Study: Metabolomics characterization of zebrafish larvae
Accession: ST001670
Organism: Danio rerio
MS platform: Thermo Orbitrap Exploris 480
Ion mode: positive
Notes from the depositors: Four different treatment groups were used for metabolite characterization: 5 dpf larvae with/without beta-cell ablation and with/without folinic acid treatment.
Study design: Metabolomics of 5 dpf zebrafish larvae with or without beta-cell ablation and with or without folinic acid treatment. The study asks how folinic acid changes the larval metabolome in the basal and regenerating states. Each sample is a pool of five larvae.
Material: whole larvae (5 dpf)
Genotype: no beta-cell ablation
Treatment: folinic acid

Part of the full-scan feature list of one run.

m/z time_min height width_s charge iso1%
340.882 9.40 3.3e5 3 - -
384.908 9.40 3.3e5 4 - -
162.899 9.40 3.0e5 5 - -
196.878 9.40 2.9e5 5 - -
317.924 9.40 2.3e5 22 - -
482.885 9.40 1.6e5 3 - -
438.859 9.40 1.5e5 3 - -
298.871 9.40 1.0e5 3 - -
288.889 9.40 9.6e4 4 - -
211.194 9.40 9.1e4 15 - -
90.977 9.40 8.4e4 3 - -
342.880 9.40 8.3e4 3 - -
262.969 9.40 7.9e4 5 - -
326.866 9.40 7.3e4 3 - -
158.922 9.41 1.7e5 6 - -
422.885 9.41 1.5e5 4 - -
578.904 9.41 1.4e5 4 - -
272.915 9.41 1.1e5 5 - -
564.887 9.41 8.8e4 4 - -
244.920 9.41 8.5e4 5 - -
260.934 9.41 8.4e4 5 - -
78.956 9.42 5.4e5 4 - -
258.936 9.42 5.2e5 5 - -
480.927 9.42 4.9e5 5 1 11
466.911 9.42 1.8e5 4 - -
282.897 9.42 1.2e5 4 - -
548.914 9.42 1.1e5 5 - -
504.888 9.42 8.5e4 4 - -
324.908 9.43 5.1e5 5 1 6
368.934 9.43 4.8e5 5 1 9
450.937 9.43 3.2e5 7 1 12
180.904 9.43 3.2e5 17 - -
406.911 9.43 2.6e5 5 - -
562.930 9.43 2.6e5 6 - -
570.917 9.43 1.8e5 6 - -
164.992 9.43 1.8e5 8 - -
644.933 9.43 1.3e5 9 - -
310.892 9.43 1.0e5 5 - -
586.891 9.43 9.6e4 3 - -
234.179 9.43 9.2e4 10 - -
328.998 9.43 9.0e4 14 - -
630.917 9.43 8.1e4 5 - -
216.015 9.43 7.8e4 7 - -
188.954 9.44 6.0e5 10 1 5
546.956 9.44 5.7e5 7 1 14
628.959 9.44 2.8e5 7 1 18
532.940 9.44 2.2e5 7 1 17
256.941 9.44 1.8e5 11 - -
488.914 9.44 1.7e5 5 - -
228.946 9.44 1.7e5 9 - -
266.923 9.44 1.5e5 16 - -
146.926 9.44 1.4e5 7 - -
246.996 9.44 1.3e5 7 - -
614.943 9.44 1.2e5 9 - -
262.907 9.44 1.1e5 14 - -
103.951 9.44 1.1e5 9 - -
390.937 9.46 5.0e5 11 1 11
78.956 9.46 4.3e5 5 - -
106.951 9.46 1.7e5 8 - -
376.921 9.46 1.3e5 11 - -
652.920 9.46 1.1e5 5 - -
726.936 9.46 9.0e4 8 - -
458.924 9.46 9.0e4 12 - -
734.923 9.46 8.3e4 6 - -
554.943 9.47 3.4e5 8 1 16
598.969 9.47 2.6e5 9 1 17
636.946 9.47 2.1e5 7 - -
294.918 9.47 1.7e5 12 - -
710.962 9.47 1.5e5 7 - -
622.929 9.47 1.0e5 8 - -
420.947 9.47 1.0e5 10 - -
858.994 9.47 9.8e4 6 - -
84.044 9.47 8.1e4 20 - -
527.968 9.47 8.0e4 5 - -
584.952 9.47 8.0e4 8 - -
808.940 9.47 7.6e4 7 - -
792.965 9.47 7.6e4 7 - -
612.985 9.48 6.4e5 7 1 15
516.966 9.48 4.8e5 9 1 14
472.940 9.48 3.5e5 9 1 9
368.973 9.48 3.2e5 8 - -
100.063 9.48 2.1e5 14 - -
680.972 9.48 1.8e5 7 - -
776.991 9.48 1.8e5 7 - -
540.927 9.48 1.1e5 12 - -
568.977 9.48 1.0e5 7 - -
844.980 9.48 7.9e4 6 - -
502.951 9.48 7.5e4 8 - -
704.934 9.48 7.1e4 8 - -
694.988 9.49 3.8e5 7 - -
250.949 9.49 2.9e5 12 - -
212.972 9.49 2.7e5 10 - -
278.944 9.49 2.6e5 10 - -
246.933 9.49 2.0e5 10 - -
404.973 9.49 2.0e5 8 - -
747.001 9.49 1.9e5 6 1 20
360.947 9.49 1.8e5 10 - -
486.977 9.49 1.5e5 8 - -
344.984 9.49 1.5e5 12 - -
200.041 9.49 1.4e5 12 - -
829.004 9.49 1.1e5 7 - -
575.977 9.49 9.6e4 5 - -
338.944 9.49 9.3e4 11 - -
696.947 9.49 9.0e4 7 - -
852.967 9.49 8.4e4 6 - -
190.952 9.49 7.7e4 8 - -
576.956 9.49 7.1e4 5 - -
786.937 9.49 7.0e4 7 - -
149.018 9.50 4.0e5 14 - -
240.967 9.50 3.6e5 9 - -
367.979 9.50 3.6e5 9 - -
761.017 9.50 2.8e5 6 1 21
87.977 9.50 2.8e5 6 - -
142.948 9.50 2.6e5 12 - -
231.022 9.50 2.2e5 12 - -
178.059 9.50 2.1e5 17 - -
843.020 9.50 1.7e5 5 1 26
762.976 9.50 1.4e5 5 - -
328.936 9.50 1.3e5 9 - -
91.972 9.50 1.3e5 9 - -
784.978 9.50 1.2e5 7 - -
146.019 9.50 1.1e5 9 - -
329.008 9.50 1.0e5 12 - -
204.973 9.50 9.1e4 7 - -
800.952 9.50 9.0e4 7 - -
426.988 9.50 8.1e4 11 - -
414.955 9.50 7.5e4 10 - -
732.984 9.50 7.5e4 5 - -
210.957 9.50 7.3e4 10 - -
538.969 9.51 5.9e5 8 1 13
164.930 9.51 5.8e5 12 - -
679.014 9.51 5.5e5 6 1 16
456.966 9.51 5.5e5 9 1 10
582.995 9.51 4.7e5 7 1 18
664.998 9.51 3.1e5 7 1 17
620.972 9.51 3.0e5 7 1 19
313.025 9.51 2.3e5 11 1 11
262.981 9.51 2.2e5 14 - -
332.952 9.51 1.5e5 11 - -
718.949 9.51 1.4e5 7 - -
526.988 9.51 1.1e5 5 - -
270.977 9.51 1.0e5 8 - -
534.976 9.51 9.8e4 5 - -
770.963 9.51 8.2e4 7 - -
650.981 9.51 8.1e4 7 - -
567.990 9.51 7.6e4 5 - -
583.965 9.51 7.2e4 5 - -
442.949 9.52 1.8e5 8 - -
702.975 9.52 1.6e5 8 1 20
606.957 9.52 1.2e5 8 - -
322.970 9.52 1.1e5 10 - -
688.960 9.52 1.0e5 7 - -
516.988 9.52 1.0e5 7 - -
395.028 9.52 9.2e4 10 - -
477.031 9.52 7.7e4 9 - -
524.953 9.55 1.6e5 9 - -
247.004 9.56 2.1e5 14 - -
348.926 9.56 9.3e4 14 - -
173.091 9.58 7.9e4 7 - -
180.978 9.59 1.2e5 19 - -
255.098 9.60 1.9e5 18 1 13
114.066 9.62 5.9e5 69 - -
78.956 9.65 3.0e5 13 - -
176.875 9.69 1.4e5 15 - -
196.878 9.70 9.0e4 20 - -
151.109 9.71 3.6e5 17 - -
94.930 9.71 2.0e5 18 - -
99.075 9.74 1.1e5 61 - -
265.112 9.95 2.1e5 17 - -
118.086 10.07 4.3e5 28 - -
288.194 10.13 7.0e4 11 - -
118.086 10.18 4.5e5 4 - -
118.086 10.24 4.5e5 16 - -
187.126 10.24 7.0e4 227 - -
103.087 10.26 2.8e5 56 - -
170.146 10.26 2.1e5 11 - -
119.082 10.27 1.2e5 59 - -
179.128 10.32 3.9e5 11 2 18
358.253 10.32 1.6e5 11 - -
87.092 10.41 2.5e5 61 - -
128.118 10.41 1.0e5 62 - -
101.071 10.42 2.6e5 60 1 6
111.092 10.42 8.3e4 203 - -
220.647 10.43 1.0e5 12 - -
75.055 10.46 7.2e4 62 - -
77.091 10.47 3.6e5 21 - -
77.091 10.51 4.0e5 6 - -
89.107 10.51 2.1e5 29 - -
147.113 10.59 5.6e5 3 - -
369.250 10.61 4.9e5 5 1 18
133.097 10.61 3.1e5 16 1 7
227.655 10.61 1.4e5 5 2 21
116.071 10.61 1.4e5 30 - -
279.686 10.61 7.2e4 6 2 37
137.103 10.62 4.4e5 11 - -
154.124 10.62 4.1e5 11 - -
130.086 10.62 3.9e5 12 1 7
161.128 10.62 1.7e5 26 - -
177.123 10.62 1.6e5 18 - -
190.144 10.62 8.0e4 42 - -
89.107 10.63 5.8e5 12 - -
90.095 10.63 1.7e5 13 - -
102.091 10.65 1.4e5 16 - -
108.105 10.65 1.4e5 14 - -
156.042 10.65 1.2e5 146 - -
72.081 10.66 6.5e5 6 - -
399.145 10.66 1.3e5 18 1 19
111.055 10.66 8.6e4 118 - -
154.130 10.66 7.4e4 11 - -
84.081 10.67 1.6e5 16 - -
104.107 10.67 1.3e5 112 - -
204.134 10.68 2.3e5 45 - -
508.003 10.68 1.8e5 44 - -
200.185 10.68 9.2e4 20 - -
252.144 10.68 7.2e4 115 - -
175.144 10.68 7.2e4 21 - -
272.018 10.73 5.6e5 24 - -
274.013 10.73 2.3e5 23 - -
74.096 10.73 2.3e5 57 - -
72.081 10.74 6.5e5 6 1 5
94.111 10.74 1.0e5 71 - -
81.045 10.75 5.9e5 17 - -
325.161 10.75 1.0e5 11 - -
90.091 10.75 9.8e4 208 - -
114.066 10.76 5.1e5 13 - -
186.058 10.76 9.7e4 42 - -
88.076 10.79 3.0e5 205 - -
198.190 10.79 2.9e5 42 - -
184.124 10.79 1.8e5 12 - -
197.101 10.79 8.8e4 13 - -
138.105 10.79 7.7e4 14 - -
72.081 10.80 6.3e5 8 - -
130.098 10.80 3.2e5 16 - -
97.040 10.80 1.1e5 208 - -
127.098 10.80 1.0e5 11 - -
112.051 10.81 7.3e4 146 - -
74.096 10.82 2.5e5 7 - -
199.200 10.82 2.0e5 40 - -
132.102 10.87 9.8e4 207 - -
189.173 10.87 8.0e4 35 - -
181.170 10.87 7.0e4 43 - -
182.173 10.91 3.0e5 42 - -
172.153 10.91 1.2e5 101 - -
74.096 10.95 2.5e5 9 1 6
200.185 10.95 8.2e4 41 - -
72.081 10.97 6.0e5 13 - -
89.107 10.97 5.4e5 11 - -
147.113 10.97 5.3e5 12 - -
104.992 10.97 1.8e5 5 - -
144.982 10.97 1.7e5 106 - -
76.088 10.97 9.9e4 73 - -
81.045 11.00 6.4e5 91 - -
114.066 11.04 4.7e5 6 - -
100.112 11.05 1.9e5 11 - -
114.066 11.09 4.7e5 116 - -
74.096 11.13 2.6e5 6 - -
82.053 11.13 1.6e5 104 - -
80.037 11.13 9.8e4 102 - -
72.081 11.16 6.0e5 12 - -
89.107 11.16 5.1e5 4 - -
89.107 11.22 4.8e5 7 - -
74.096 11.22 2.4e5 9 - -
169.170 11.24 1.3e5 18 - -
155.154 11.27 1.2e5 147 - -
136.062 11.35 2.6e5 112 - -
72.081 11.36 5.2e5 71 - -
74.096 11.50 2.5e5 99 - -
100.112 11.55 2.1e5 114 - -
152.118 11.65 1.5e5 19 - -
89.107 11.69 4.4e5 13 - -
146.980 11.72 9.3e4 104 - -
252.109 11.82 1.0e5 100 - -
246.206 12.07 6.6e5 104 1 14
264.217 12.08 1.1e5 108 - -
89.107 12.10 3.7e5 47 - -
170.129 12.10 9.9e4 115 - -
178.123 12.12 1.1e5 92 - -
146.165 12.15 1.4e5 32 1 10
194.118 12.20 2.8e5 145 - -
176.139 12.25 2.4e5 102 - -
104.992 12.39 2.4e5 121 - -
268.999 12.40 2.1e5 66 - -
186.995 12.40 1.8e5 139 1 5
151.097 12.48 9.2e4 143 - -
182.032 12.48 8.7e4 62 - -
199.039 12.52 2.5e5 58 - -
158.012 12.53 5.7e5 53 1 5
180.979 12.53 1.3e5 58 - -
195.977 12.61 1.3e5 46 - -
176.023 12.61 9.2e4 47 - -
202.969 12.66 1.2e5 99 - -
300.946 12.71 9.5e4 50 - -
200.023 12.72 3.8e5 43 - -
114.091 12.77 1.2e5 51 - -
84.044 12.77 7.3e4 40 - -
135.102 12.78 1.3e5 46 - -
284.972 12.80 1.8e5 65 - -
218.943 12.80 8.2e4 65 - -
123.055 12.82 1.4e5 102 - -
195.123 12.82 1.2e5 144 1 9
199.999 12.82 9.1e4 55 - -
143.035 12.82 7.4e4 35 - -
202.056 12.87 1.5e5 33 - -
182.066 12.87 9.4e4 46 - -
184.063 12.87 7.7e4 52 - -
167.048 12.88 4.2e5 52 - -
203.086 12.89 3.4e5 144 - -
185.059 12.89 1.0e5 52 - -
179.035 12.89 9.7e4 65 - -
183.061 12.93 7.0e5 55 - -
225.072 12.93 1.2e5 41 - -
199.001 12.93 1.0e5 56 - -
142.035 12.94 6.1e5 41 - -
184.045 12.94 5.1e5 33 1 10
124.024 12.94 2.7e5 43 1 12
160.045 12.94 1.4e5 41 - -
252.109 12.94 1.0e5 18 1 13
201.072 12.95 8.7e4 50 - -
170.081 12.98 2.4e5 40 - -
268.104 12.99 1.1e5 25 - -
144.032 12.99 8.2e4 41 - -
128.904 15.64 8.0e4 125 - -
128.904 15.85 8.1e4 9 - -
128.904 16.32 8.1e4 39 - -
128.904 16.78 9.1e4 4 - -
128.904 16.83 8.6e4 5 - -
